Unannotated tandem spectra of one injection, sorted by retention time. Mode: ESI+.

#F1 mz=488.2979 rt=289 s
strong (>30%): 413.2584 488.2980
medium (5-30%): 119.0875 133.0999 186.9426 213.1630 233.0633 247.0068 247.0912 265.0802 268.2971 275.1551 308.2151 352.9998 367.1401 434.2596 452.2784 470.2919

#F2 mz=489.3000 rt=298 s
strong (>30%): 389.2102 413.2665 470.2735 471.2934 489.3039
medium (5-30%): 166.0981 202.1132 209.1508 231.0707 255.0818 261.1142 305.2453 376.1182 391.0830 392.9210 414.2638 430.3001 487.2310

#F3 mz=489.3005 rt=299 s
strong (>30%): 413.2591 470.2873 489.3001
medium (5-30%): 107.0890 156.0759 191.0581 217.1928 285.1394 289.1410 320.8886 327.1935 358.1050 407.2624 413.3544 414.2728 431.3485 471.3008 487.1481

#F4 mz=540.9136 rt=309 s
strong (>30%): 352.9465 354.9470 379.0322 381.0284 382.0335 540.9134
medium (5-30%): 121.0291 153.0019 181.0608 182.0725 200.9538 202.9540 210.0695 274.0252 380.0349 380.0802 444.9280 538.9097

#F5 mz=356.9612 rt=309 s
strong (>30%): 105.0331 168.9946
medium (5-30%): 106.0354 108.0415 120.0206 138.0298 140.9973 159.0876 163.0940 164.9984 166.0777 169.9995 194.0713 198.0951 199.9235 201.9551 203.1858 210.0632

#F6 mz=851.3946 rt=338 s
strong (>30%): 437.1917
medium (5-30%): 86.0949 155.0766 184.0781 214.0578 353.1342 419.2473 437.2680 437.8668 438.1945 440.1950 469.3474 505.0608 662.6140 667.1963 691.2644 720.7773 797.4158

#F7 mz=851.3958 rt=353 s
strong (>30%): 437.1944 438.1991
medium (5-30%): 100.8850 137.1274 142.9396 153.9328 165.9140 299.2535 303.2280 399.9667 405.2514 423.1724 437.0275 453.1642 473.1151 485.0887 599.8375 603.5969

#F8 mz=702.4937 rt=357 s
strong (>30%): 288.2891
medium (5-30%): 140.0690 184.0696 268.2712 274.0554 285.2170 286.2712 289.2924 303.2275 437.1942 556.2734
weak (<5%): 247.9547 289.3307 291.1832 325.9366 363.1599 455.2063 543.1402

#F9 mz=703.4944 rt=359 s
strong (>30%): 288.2896 289.2906
medium (5-30%): 121.0983 134.8327 181.0889 184.0712 199.1544 211.1424 235.1593 263.0908 288.1722 288.3564 290.2927 291.1934 306.9536 412.2928 437.1942 448.0756

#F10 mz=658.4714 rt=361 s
strong (>30%): 244.2644 245.2640
medium (5-30%): 164.9145 219.8642 243.1207 277.1740 351.1990 375.1675 381.1513 393.3162 437.1977 437.7013 437.8677 444.9129 449.0735 462.9666 511.2410 561.3909

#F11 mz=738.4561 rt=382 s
strong (>30%): 437.1922
medium (5-30%): 104.1048 126.0567 177.1118 184.0740 205.0878 264.2720 282.1468 318.3019 321.1382 322.1043 324.2470 327.1937 337.1119 345.6923 430.1442 438.1979 483.2560

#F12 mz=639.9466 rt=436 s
strong (>30%): 365.1348
medium (5-30%): 89.0582 133.0841 143.1653 177.1117 191.1048 218.0843 286.2011 319.2315 331.1389 362.2396 366.1434 367.1479 409.1741 419.1620 435.3167 581.2471 630.3460

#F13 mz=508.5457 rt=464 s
strong (>30%): 508.5461
medium (5-30%): 86.1061 104.1096 124.0849 159.1104 167.1067 184.0769 184.1188 221.1392 256.2997 267.0698 284.2990 293.1640 393.1976 436.9901 451.0636 468.4183 495.2636

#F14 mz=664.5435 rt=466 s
strong (>30%): 321.2388 366.2988
medium (5-30%): 89.0582 125.9920 135.0819 168.8741 184.0758 184.0944 210.1844 269.2032 319.2245 322.2470 323.2130 324.2232 349.2693 363.2872 364.3387 367.3009

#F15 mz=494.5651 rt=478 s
strong (>30%): 494.5657
medium (5-30%): 128.0757 131.0897 140.0714 169.1223 184.0728 215.0890 227.1927 270.3234 271.3113 280.1172 291.2307 296.1703 310.3096 310.8035 477.8225 477.9833 491.3125

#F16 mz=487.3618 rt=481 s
strong (>30%): 487.3616
medium (5-30%): 109.0979 110.1051 111.0457 153.0388 169.9866 184.0755 243.1699 316.2693 333.1823 357.1653 368.2839 373.2943 408.3142 408.3985 419.2720 468.1384 485.3756

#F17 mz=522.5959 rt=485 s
strong (>30%): 522.5964
medium (5-30%): 86.1060 109.0978 122.0055 143.9823 180.9149 184.0724 185.1315 219.2071 237.1139 249.1076 270.3166 334.3370 341.2087 360.2750 409.2746 445.2770 520.8629

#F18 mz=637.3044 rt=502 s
strong (>30%): 581.2447
medium (5-30%): 65.0901 111.0772 184.0756 207.0721 282.2836 337.0184 337.0688 352.1828 352.2584 393.0847 435.6738 525.1770 582.2494 634.4535 635.4722 635.5925 637.3054

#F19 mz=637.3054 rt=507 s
strong (>30%): 393.0889 525.1826 526.1876 581.2395 582.2460
medium (5-30%): 119.0885 148.1380 169.0732 212.1342 305.2425 337.0248 351.2478 355.2822 368.3872 381.2598 393.1264 394.0941 637.3115

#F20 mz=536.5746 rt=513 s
strong (>30%): 536.5774
medium (5-30%): 104.1028 109.0972 119.0443 122.0978 124.9988 140.0690 141.0753 144.1375 154.1302 158.0990 165.1723 187.0624 348.3250 353.7401 392.3309 447.1628 534.6172

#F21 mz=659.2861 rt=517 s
strong (>30%): 267.1213 323.1848 659.2842
medium (5-30%): 119.1027 127.0630 260.1710 324.1865 332.1344 398.0683 415.1723 433.1904 434.1905 471.2343 527.2973 528.3113 583.2451 583.3834 639.3221

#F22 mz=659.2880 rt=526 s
strong (>30%): 659.2875
medium (5-30%): 526.1907 582.2492 583.2538 639.3142
weak (<5%): 98.9872 104.0480 109.0647 149.0972 327.2513 347.2500 394.0823 395.0919 581.2457 584.2336 637.3019 638.3062 640.3101

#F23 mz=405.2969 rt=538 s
strong (>30%): 94.0583 95.0828 107.0479 123.0793 135.1142 149.0979 182.0813 184.0730 194.1007 209.1452 210.1151 213.1284 264.2666 311.2097 324.3376 346.0727 346.1319 359.3021

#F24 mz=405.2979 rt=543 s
strong (>30%): 77.0358 95.0576 109.0667 124.9965 146.9913 181.1235 184.0722 194.0952 205.1143 206.1494 249.2582 250.1779 264.2741 301.7929 359.2193 359.2984 403.3874 405.3012

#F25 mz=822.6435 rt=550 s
strong (>30%): 184.0722 822.6415
medium (5-30%): 138.8880 142.0236 185.0752 186.0775 252.2702 344.2596 466.5356 510.5591 520.3868 523.5936 537.5824 616.5947 628.6052 646.6070 808.6542 818.6816

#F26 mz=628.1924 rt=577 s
strong (>30%): 223.0664 225.0408 355.0700
medium (5-30%): 118.0847 124.0896 172.1367 189.1697 266.9996 274.1208 281.0545 285.0083 299.0622 300.0597 356.0704 357.0699 361.0282 371.1021 372.1037

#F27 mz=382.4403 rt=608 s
strong (>30%): 382.4413
medium (5-30%): 83.0858 86.0968 97.0996 113.0743 125.0633 142.0592 147.0782 181.1156 181.1557 184.0821 215.1296 222.2016 244.2624 247.2477 264.2678 265.2941 341.3595

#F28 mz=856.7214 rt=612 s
strong (>30%): 184.0734
medium (5-30%): 85.0285 125.0063 185.0820 283.9965 292.2964 305.9781 385.2837 461.3979 494.5620 658.6509 670.7243 676.6621 677.6501 838.7166 853.5731 853.6801 854.6675

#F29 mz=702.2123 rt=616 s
strong (>30%): 184.0716 223.0655 355.0703 356.0679 359.0266 373.1048 605.5461
medium (5-30%): 147.0705 281.0519 285.0131 297.0788 299.0629 357.0684 361.0314 371.0988 430.0822 445.1233 606.5422

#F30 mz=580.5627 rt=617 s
strong (>30%): 250.2499 264.2656
medium (5-30%): 124.0872 252.2681 254.2462 254.2787 264.3106 278.2793 282.2816 282.3121 430.4201 489.4894 494.5601 508.5381 563.5398 577.4316 578.6025 578.6671

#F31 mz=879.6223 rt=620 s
strong (>30%): 184.0736 518.4934 536.5026 698.5575 860.5938
medium (5-30%): 85.1035 252.2640 264.2688 272.2511 284.0015 305.9791 519.4908 523.5947 537.5056 537.5894 577.5200 601.5384 699.5669

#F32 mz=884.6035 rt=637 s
strong (>30%): 884.6097
medium (5-30%): 112.0871 132.1065 183.1623 184.0735 207.9939 227.1990 305.9818 307.9813 510.5644 522.6021 552.5281 627.5273 628.5574 868.8084 882.4753 882.5539 882.7173

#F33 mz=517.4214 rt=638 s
strong (>30%): 95.0867 112.1271 126.1080 166.0878 168.9774 218.1078 226.0942 237.1538 254.2491 267.1459 270.3173 275.2707 330.9256 341.8076 351.3251 357.0714 515.4301 515.4882

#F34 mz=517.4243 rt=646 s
strong (>30%): 110.0717 121.1025 124.0750 148.0851 161.1402 167.1040 280.2665 340.3611 383.2609 469.3907 470.2394 473.4323 514.5366 515.1398 515.3832 515.4305 515.5477 517.4185

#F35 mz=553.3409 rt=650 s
strong (>30%): 497.2799 550.6264 551.6321
medium (5-30%): 101.0740 163.1515 247.8795 255.2791 265.2779 268.3020 282.2746 282.3122 298.3553 483.5401 492.5461 493.5566 498.2818 534.5625 551.4070

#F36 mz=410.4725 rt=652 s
strong (>30%): 410.4707
medium (5-30%): 100.0781 118.0704 145.0986 175.1257 184.0742 187.1061 206.9208 214.2511 219.2105 243.2913 264.2684 272.2956 279.1069 320.3092 365.3835 392.3629 394.3775

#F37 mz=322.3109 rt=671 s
strong (>30%): 322.3101
medium (5-30%): 81.0724 91.0560 93.0712 95.0558 95.0849 96.0819 110.0560 121.0327 124.0827 165.0881 193.1302 221.1571 222.1070 224.0636 320.1760 320.2627 320.3172

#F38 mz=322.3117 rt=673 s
strong (>30%): 322.3111
medium (5-30%): 85.0267 97.0503 112.0220 124.0849 136.0856 149.0957 155.0521 160.0899 170.0724 190.1527 223.1302 223.2104 225.1270 265.1648 280.2635 307.1870 320.3267

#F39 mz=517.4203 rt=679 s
strong (>30%): 88.0724 146.0963 165.1110 215.1326 231.0983 245.1735 255.2378 259.2229 261.2078 265.2650 282.2503 326.3134 473.2836 473.3875 514.5323 515.3616 515.4489 515.5352

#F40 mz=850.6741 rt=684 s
strong (>30%): 184.0738 850.6653
medium (5-30%): 85.0633 116.0678 118.0939 124.0825 147.1407 219.0834 277.2496 291.2292 305.1205 576.4622 603.5572 635.1560 789.6047 789.6718 793.6371 847.6976

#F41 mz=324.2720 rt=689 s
strong (>30%): 324.2713
medium (5-30%): 91.0539 93.0699 114.0315 119.0852 124.0736 125.0808 128.0506 161.1021 164.1517 216.1918 219.0597 238.0942 240.1259 252.1693 267.1748 280.2063 322.3177

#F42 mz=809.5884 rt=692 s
strong (>30%): 184.0724
medium (5-30%): 110.8993 146.9835 184.0192 186.0752 207.9951 264.2731 287.1474 363.1715 496.5610 603.5318 625.5273 627.5392 689.6517 750.4987 751.5161 751.5773 809.5870

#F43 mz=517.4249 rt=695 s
strong (>30%): 93.0718 123.0873 130.0833 158.0790 183.1328 191.1791 200.2048 216.1103 221.1243 222.1246 243.0956 268.2974 321.2486 479.8011 514.5319 514.6214 515.3632 515.4456

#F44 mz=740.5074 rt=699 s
strong (>30%): 151.1114 184.0764 419.2346 475.2921 603.5331
medium (5-30%): 118.0878 146.9789 185.0806 267.2635 363.1717 419.3096 476.3035 482.5221 500.4804 601.4852 604.5284 683.4857 738.7788

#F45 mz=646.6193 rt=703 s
strong (>30%): 264.2679 282.2809 646.6288
medium (5-30%): 89.0695 106.0609 124.0885 133.0862 252.2671 262.2489 325.2710 339.2838 391.4058 454.4893 573.5261 603.6013 630.5972 643.8277 644.6176

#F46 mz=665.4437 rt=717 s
strong (>30%): 264.2686 282.2811
medium (5-30%): 113.1018 149.1394 181.1960 191.0776 209.1426 210.2249 252.2721 265.2706 432.3488 482.5268 552.3401 607.3921 607.4251 628.6039 629.3718 646.6236

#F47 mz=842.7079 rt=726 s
strong (>30%): 184.0718 644.6348 661.6331
medium (5-30%): 163.0534 243.2070 253.2692 264.2648 265.2680 278.2858 292.3028 319.3521 329.1631 351.2616 632.6307 662.6391 824.6836 825.6999 839.6502

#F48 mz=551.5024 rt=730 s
strong (>30%): 264.2679
medium (5-30%): 121.0959 135.1188 137.1351 252.2691 253.2679 265.2732 282.2785 282.3169 518.4931 536.4968 551.5012
weak (<5%): 83.0829 97.0663 239.2363 254.2878 256.2707 284.3176

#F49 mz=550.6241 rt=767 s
strong (>30%): 508.5420 550.6259
medium (5-30%): 226.2480 254.2786 256.2591 268.2927 269.3001 270.3135 282.3149 283.3128 284.2899 326.3659 357.1903 492.5495 509.5396 532.5373 534.5567
weak (<5%): 431.9624

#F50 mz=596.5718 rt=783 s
strong (>30%): 264.2687
medium (5-30%): 97.1037 211.1454 248.1834 252.2682 254.2799 263.2360 265.2683 283.2834 284.2847 292.3075 294.2578 310.3256 353.2546 460.4210 493.5535 576.5635 594.5820

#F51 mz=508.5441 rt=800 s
strong (>30%): 508.5444
medium (5-30%): 79.0535 127.0360 165.1184 169.1116 184.0712 186.0439 204.0820 208.1028 254.2844 257.2740 264.2708 265.2710 282.3099 284.3053 332.8663 340.8267 492.5405

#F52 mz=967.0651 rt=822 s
strong (>30%): 922.0109
medium (5-30%): 144.9929 261.9276 266.9085 293.0410 294.8746 454.9383 488.9834 641.1917 645.6591 647.1803 722.6943 835.1289 858.2123 871.6170 922.1537 923.0211 923.9966

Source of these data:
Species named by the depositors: Pseudomonas aeruginosa group
MS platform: maXis
Run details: setting: pH 5; material: sputum culture in artificial CF medium; health: cystic fibrosis
Data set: WinCF pH Experiments
